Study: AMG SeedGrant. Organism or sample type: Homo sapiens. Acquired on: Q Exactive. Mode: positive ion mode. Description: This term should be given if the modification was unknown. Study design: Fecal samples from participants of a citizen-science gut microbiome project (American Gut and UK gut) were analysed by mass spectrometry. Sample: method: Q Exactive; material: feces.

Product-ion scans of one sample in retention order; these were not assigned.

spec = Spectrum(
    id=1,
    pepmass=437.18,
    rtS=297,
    mz_array=[119.086, 175.112, 235.133, 317.136, 377.157, 437.178],
    intensity_array=[0.03, 0.07, 0.24, 0.17, 0.60, 1.00]
)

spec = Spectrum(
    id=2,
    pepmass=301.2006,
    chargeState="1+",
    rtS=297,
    mz_array=[81.070, 95.086, 109.101, 121.101, 123.117, 135.117, 139.075, 181.122, 201.164, 219.174, 237.185, 247.169, 265.180, 283.190],
    intensity_array=[0.14, 0.15, 0.13, 0.12, 0.07, 0.11, 0.06, 0.07, 0.40, 0.40, 1.00, 0.07, 0.20, 0.14]
)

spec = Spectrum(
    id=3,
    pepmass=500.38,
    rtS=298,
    mz_array=[89.060, 115.076, 117.091, 133.086, 143.107, 175.133, 233.175, 251.185, 291.217, 309.226, 483.352, 500.379],
    intensity_array=[0.06, 0.07, 1.00, 0.06, 0.43, 0.58, 0.26, 0.04, 0.10, 0.07, 0.54, 0.12]
)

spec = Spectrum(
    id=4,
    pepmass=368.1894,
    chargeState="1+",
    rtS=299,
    mz_array=[79.055, 91.055, 93.070, 116.071, 121.101, 132.012, 143.107, 159.117, 187.148, 192.032, 262.163, 308.168, 322.183, 368.189],
    intensity_array=[0.02, 0.02, 0.02, 0.07, 0.02, 0.12, 0.02, 0.02, 0.03, 0.04, 0.03, 0.19, 0.16, 1.00]
)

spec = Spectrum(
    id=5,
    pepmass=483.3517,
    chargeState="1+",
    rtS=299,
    mz_array=[89.060, 101.096, 115.076, 117.091, 133.086, 143.106, 175.133, 233.175, 483.347],
    intensity_array=[0.08, 0.04, 0.08, 1.00, 0.06, 0.13, 0.48, 0.18, 0.06]
)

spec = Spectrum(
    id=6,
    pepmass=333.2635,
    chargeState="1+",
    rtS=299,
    mz_array=[81.070, 95.086, 107.086, 109.101, 113.096, 121.102, 123.117, 135.117, 137.133, 149.133, 243.211, 261.221, 279.232, 297.242],
    intensity_array=[0.15, 0.18, 0.05, 0.12, 0.06, 0.05, 0.08, 0.12, 0.09, 0.05, 0.06, 0.13, 1.00, 0.30]
)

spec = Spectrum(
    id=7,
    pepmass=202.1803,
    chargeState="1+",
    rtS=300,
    mz_array=[156.175, 174.185, 184.170, 202.180],
    intensity_array=[0.07, 1.00, 0.36, 0.91]
)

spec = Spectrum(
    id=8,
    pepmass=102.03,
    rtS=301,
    mz_array=[79.018, 88.024],
    intensity_array=[1.00, 0.60]
)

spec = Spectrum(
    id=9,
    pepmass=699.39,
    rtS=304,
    mz_array=[174.091, 192.102, 264.123, 282.133, 347.197, 379.222, 389.207, 407.217],
    intensity_array=[0.09, 0.04, 0.11, 0.16, 0.07, 0.06, 0.05, 1.00]
)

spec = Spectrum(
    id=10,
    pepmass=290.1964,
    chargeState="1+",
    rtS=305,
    mz_array=[93.070, 95.086, 107.086, 109.102, 135.117, 153.127, 213.148],
    intensity_array=[0.04, 0.16, 0.06, 0.04, 0.35, 1.00, 0.54]
)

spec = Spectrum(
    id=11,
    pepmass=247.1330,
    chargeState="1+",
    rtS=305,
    mz_array=[91.055, 105.070, 135.044, 149.060, 163.075, 185.173, 247.133],
    intensity_array=[0.14, 0.12, 0.36, 1.00, 0.19, 0.05, 0.92]
)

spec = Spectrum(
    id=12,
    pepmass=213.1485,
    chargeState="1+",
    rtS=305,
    mz_array=[79.055, 81.070, 83.086, 88.076, 93.070, 95.086, 97.065, 107.086, 109.102, 135.117, 149.132, 153.127, 171.011],
    intensity_array=[0.05, 0.11, 0.13, 0.07, 0.25, 1.00, 0.11, 0.25, 0.14, 0.55, 0.05, 0.39, 0.05]
)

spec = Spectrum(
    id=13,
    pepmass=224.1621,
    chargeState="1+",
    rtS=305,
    mz_array=[95.016, 113.964, 133.068, 141.959, 155.975, 156.983, 159.969, 174.993, 177.956, 200.972, 201.130, 224.162],
    intensity_array=[0.04, 0.06, 0.27, 0.06, 0.43, 0.35, 0.14, 0.07, 0.26, 1.00, 0.21, 0.77]
)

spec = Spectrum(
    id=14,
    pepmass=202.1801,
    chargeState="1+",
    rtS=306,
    mz_array=[156.175, 174.185, 184.170, 202.180],
    intensity_array=[0.05, 1.00, 0.35, 0.41]
)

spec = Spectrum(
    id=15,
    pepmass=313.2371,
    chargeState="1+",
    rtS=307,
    mz_array=[85.065, 97.102, 99.081, 109.101, 125.096, 133.101, 141.128, 169.122, 189.112, 193.122, 259.205, 277.216, 295.227, 313.237],
    intensity_array=[0.11, 0.05, 0.06, 0.07, 0.06, 0.08, 0.14, 0.14, 0.14, 0.09, 0.05, 0.45, 1.00, 0.14]
)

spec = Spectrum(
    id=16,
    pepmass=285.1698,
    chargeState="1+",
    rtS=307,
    mz_array=[79.055, 81.070, 93.071, 95.086, 105.070, 107.086, 119.086, 121.101, 123.081, 123.117, 147.117, 156.011, 165.127, 225.148],
    intensity_array=[0.09, 0.09, 0.11, 0.11, 0.23, 0.83, 0.08, 0.16, 0.14, 0.14, 0.92, 0.17, 1.00, 0.86]
)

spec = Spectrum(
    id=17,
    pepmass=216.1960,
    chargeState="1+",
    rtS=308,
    mz_array=[87.045, 156.175, 174.185, 198.185, 216.196],
    intensity_array=[0.08, 0.12, 1.00, 0.14, 0.54]
)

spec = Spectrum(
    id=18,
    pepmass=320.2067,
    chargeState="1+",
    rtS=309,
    mz_array=[81.070, 121.101, 123.117, 147.117, 165.127, 183.138, 243.159, 303.180],
    intensity_array=[0.07, 0.07, 0.10, 0.45, 1.00, 0.44, 0.73, 0.04]
)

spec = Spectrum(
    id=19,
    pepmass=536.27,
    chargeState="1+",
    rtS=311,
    mz_array=[81.070, 89.060, 119.086, 133.086, 157.101, 159.117, 173.133, 183.117, 201.128, 219.138, 237.149, 279.159, 339.180, 399.201],
    intensity_array=[0.05, 0.09, 0.08, 0.07, 0.08, 0.27, 0.08, 0.13, 0.19, 1.00, 0.04, 0.19, 0.27, 0.55]
)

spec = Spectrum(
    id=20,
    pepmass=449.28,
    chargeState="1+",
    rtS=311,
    mz_array=[81.070, 89.060, 95.086, 153.041, 153.091, 279.231, 403.144, 413.254, 421.155, 431.265, 449.274],
    intensity_array=[0.05, 0.05, 0.04, 0.29, 0.05, 0.05, 0.11, 0.05, 0.07, 1.00, 0.62]
)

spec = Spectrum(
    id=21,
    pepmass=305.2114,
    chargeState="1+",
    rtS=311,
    mz_array=[123.117, 149.096, 287.201, 305.212],
    intensity_array=[0.04, 1.00, 0.11, 0.07]
)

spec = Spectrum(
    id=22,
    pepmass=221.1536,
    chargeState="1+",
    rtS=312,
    mz_array=[81.070, 95.086, 105.070, 109.065, 111.081, 113.097, 123.081, 143.086, 161.132, 163.112, 175.148, 185.133, 203.143, 221.154],
    intensity_array=[0.12, 0.17, 0.13, 0.65, 0.10, 0.28, 0.07, 0.08, 0.22, 0.07, 0.41, 0.41, 0.62, 1.00]
)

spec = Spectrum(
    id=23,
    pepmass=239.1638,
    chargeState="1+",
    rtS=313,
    mz_array=[81.071, 89.060, 95.086, 105.070, 109.065, 113.096, 119.086, 133.086, 161.132, 175.148, 185.133, 193.159, 203.143, 221.154],
    intensity_array=[0.15, 0.43, 0.11, 0.10, 0.23, 0.08, 0.09, 0.28, 0.28, 0.28, 0.40, 0.10, 0.49, 1.00]
)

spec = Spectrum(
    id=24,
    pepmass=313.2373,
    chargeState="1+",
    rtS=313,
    mz_array=[85.065, 99.081, 133.101, 141.127, 163.111, 169.122, 259.206, 277.216, 295.227, 313.237],
    intensity_array=[0.04, 0.08, 0.04, 0.14, 0.05, 0.12, 0.05, 0.38, 1.00, 0.05]
)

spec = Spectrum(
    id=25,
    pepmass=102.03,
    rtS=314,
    mz_array=[79.018, 88.024, 97.029],
    intensity_array=[1.00, 0.60, 0.04]
)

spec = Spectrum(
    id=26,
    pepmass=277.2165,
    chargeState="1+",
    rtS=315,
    mz_array=[81.070, 93.070, 95.086, 99.081, 107.086, 109.101, 121.102, 135.117, 149.133, 163.148, 241.195, 259.171, 259.205, 277.216],
    intensity_array=[0.05, 0.10, 0.12, 0.04, 0.09, 0.09, 0.12, 0.14, 0.12, 0.04, 0.04, 0.10, 0.10, 1.00]
)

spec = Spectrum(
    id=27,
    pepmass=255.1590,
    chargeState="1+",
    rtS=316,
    mz_array=[107.086, 109.102, 135.117, 139.076, 149.132, 177.128, 195.138, 255.158],
    intensity_array=[0.04, 0.05, 0.05, 0.05, 0.10, 0.04, 1.00, 0.17]
)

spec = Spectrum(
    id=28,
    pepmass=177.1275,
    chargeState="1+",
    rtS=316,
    mz_array=[91.055, 93.070, 95.086, 105.070, 107.086, 117.070, 119.086, 121.101, 131.086, 135.080, 135.117, 149.023, 159.116, 177.127],
    intensity_array=[0.19, 0.21, 0.09, 0.07, 0.20, 0.18, 0.33, 0.13, 0.29, 0.17, 0.19, 0.28, 0.29, 1.00]
)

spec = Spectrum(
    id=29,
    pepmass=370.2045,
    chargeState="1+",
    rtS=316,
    mz_array=[95.086, 116.071, 132.011, 146.027, 189.164, 192.032, 221.136, 264.177, 299.201, 306.188, 310.183, 317.211, 324.199, 370.203],
    intensity_array=[0.01, 0.06, 0.11, 0.01, 0.04, 0.05, 0.01, 0.03, 0.02, 0.01, 0.22, 0.01, 0.14, 1.00]
)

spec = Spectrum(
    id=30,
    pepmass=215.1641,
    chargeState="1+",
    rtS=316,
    mz_array=[81.071, 83.086, 85.065, 95.086, 97.102, 109.102, 113.096, 133.102, 137.133, 151.148, 161.132, 179.143, 197.153, 215.164],
    intensity_array=[0.45, 0.07, 0.29, 1.00, 0.05, 0.24, 0.08, 0.07, 0.07, 0.69, 0.30, 0.29, 0.08, 0.20]
)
